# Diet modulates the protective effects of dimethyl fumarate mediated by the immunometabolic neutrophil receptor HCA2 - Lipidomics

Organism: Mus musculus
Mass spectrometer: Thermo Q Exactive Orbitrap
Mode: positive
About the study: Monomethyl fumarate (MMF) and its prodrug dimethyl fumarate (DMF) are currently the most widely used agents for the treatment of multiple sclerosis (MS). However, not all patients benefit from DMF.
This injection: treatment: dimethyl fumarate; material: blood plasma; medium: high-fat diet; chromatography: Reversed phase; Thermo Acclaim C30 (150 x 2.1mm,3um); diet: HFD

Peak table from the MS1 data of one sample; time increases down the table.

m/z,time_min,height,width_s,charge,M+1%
920.849,22.41,5.1e5,17,1,49
929.889,22.41,4.5e5,25,-,-
893.833,22.41,4.3e5,14,1,68
1007.900,22.41,3.8e5,22,-,-
955.869,22.41,2.9e5,19,1,78
949.933,22.41,2.8e5,14,-,-
955.910,22.41,2.2e5,10,-,-
920.905,22.45,6.1e6,12,1,65
925.860,22.45,4.9e6,12,1,68
977.891,22.45,1.4e6,15,1,72
675.666,22.45,6.9e5,12,1,49
1119.010,22.45,4.2e5,9,1,82
841.800,22.45,3.7e5,10,-,-
904.883,22.45,3.5e5,7,-,-
621.621,22.50,4.8e6,12,1,46
894.890,22.50,3.1e6,12,1,63
899.845,22.50,2.9e6,12,1,65
951.876,22.50,2.8e6,17,1,68
1068.995,22.50,1.4e6,12,1,79
902.892,22.50,2.1e5,14,-,-
990.948,22.53,4.3e6,11,1,68
1042.980,22.53,1.4e6,11,1,74
649.652,22.53,1.4e6,17,1,46
995.903,22.53,1.3e6,11,1,66
1047.934,22.53,4.5e5,11,1,84
1073.951,22.53,4.3e5,11,1,75
876.876,22.53,3.0e5,14,-,-
972.882,22.53,3.0e5,8,1,74
651.611,22.53,2.2e5,8,-,-
881.835,22.53,2.0e5,11,1,59
1095.011,22.55,3.1e6,8,1,79
874.790,22.55,2.9e6,8,1,56
900.805,22.55,2.4e6,8,1,59
1016.963,22.55,2.3e6,15,1,69
964.932,22.55,1.7e6,10,1,69
1099.967,22.55,1.0e6,8,1,81
897.778,22.55,9.2e5,31,-,-
922.791,22.55,8.1e5,8,-,-
1021.919,22.55,8.0e5,13,1,64
1339.213,22.55,7.8e5,8,-,-
924.802,22.55,6.3e5,8,1,72
905.761,22.55,6.2e5,8,-,-
1315.211,22.55,5.5e5,8,1,97
969.888,22.55,5.5e5,10,1,64
920.777,22.55,4.8e5,28,1,58
901.732,22.55,4.7e5,30,-,-
1322.179,22.55,4.4e5,8,1,68
926.818,22.55,4.2e5,8,1,55
946.790,22.55,4.2e5,22,1,65
1344.164,22.55,4.0e5,8,-,-
907.776,22.55,4.0e5,51,-,-
870.760,22.55,3.1e5,22,1,59
786.605,22.55,2.9e5,66,1,56
960.939,22.55,2.9e5,15,1,75
849.778,22.55,2.8e5,8,-,-
948.805,22.55,2.7e5,8,-,-
599.506,22.55,2.6e5,8,-,-
830.806,22.55,2.6e5,8,-,-
758.573,22.55,2.6e5,72,1,45
882.765,22.55,2.3e5,25,-,-
810.605,22.55,2.1e5,57,1,61
950.818,22.55,2.1e5,14,-,-
602.525,22.55,1.9e5,8,-,-
934.922,22.60,4.8e5,11,1,67
939.878,22.60,4.4e5,9,1,69
1133.028,22.60,1.9e5,10,1,88
1331.259,22.66,2.9e6,9,1,106
1083.014,22.66,7.0e5,15,1,75
1056.996,22.66,6.1e5,10,1,71
1336.212,22.66,5.9e5,11,1,115
908.907,22.66,3.7e5,11,1,63
1121.026,22.66,3.6e5,19,1,83
913.863,22.66,3.5e5,11,1,75
635.638,22.66,3.2e5,11,-,-
1087.968,22.66,2.7e5,9,1,64
1061.952,22.66,1.9e5,12,1,73
974.954,22.69,1.1e6,17,1,69
1109.028,22.69,1.0e6,9,1,82
1004.964,22.69,5.2e5,10,1,72
316.189,22.69,4.6e5,448,1,20
1113.983,22.69,3.7e5,9,1,72
890.896,22.69,3.1e5,14,1,57
895.852,22.69,1.9e5,16,1,50
1030.980,22.72,4.1e5,16,1,73
978.948,22.72,3.9e5,12,1,57
675.669,22.74,8.8e5,11,1,47
1147.044,22.74,5.6e5,8,1,88
1000.969,22.74,3.5e5,11,1,68
864.880,22.74,2.1e5,11,1,68
1151.999,22.74,2.1e5,8,1,85
948.938,22.77,2.0e6,9,1,67
953.893,22.77,1.7e6,9,1,66
1097.027,22.79,2.7e6,11,1,79
649.653,22.79,1.3e6,11,1,47
1101.982,22.79,1.0e6,8,1,80
979.908,22.79,7.5e5,18,1,69
1071.011,22.81,1.7e6,11,1,75
927.876,22.81,1.2e6,10,1,64
922.921,22.81,1.1e6,10,1,68
1075.967,22.81,6.3e5,11,1,81
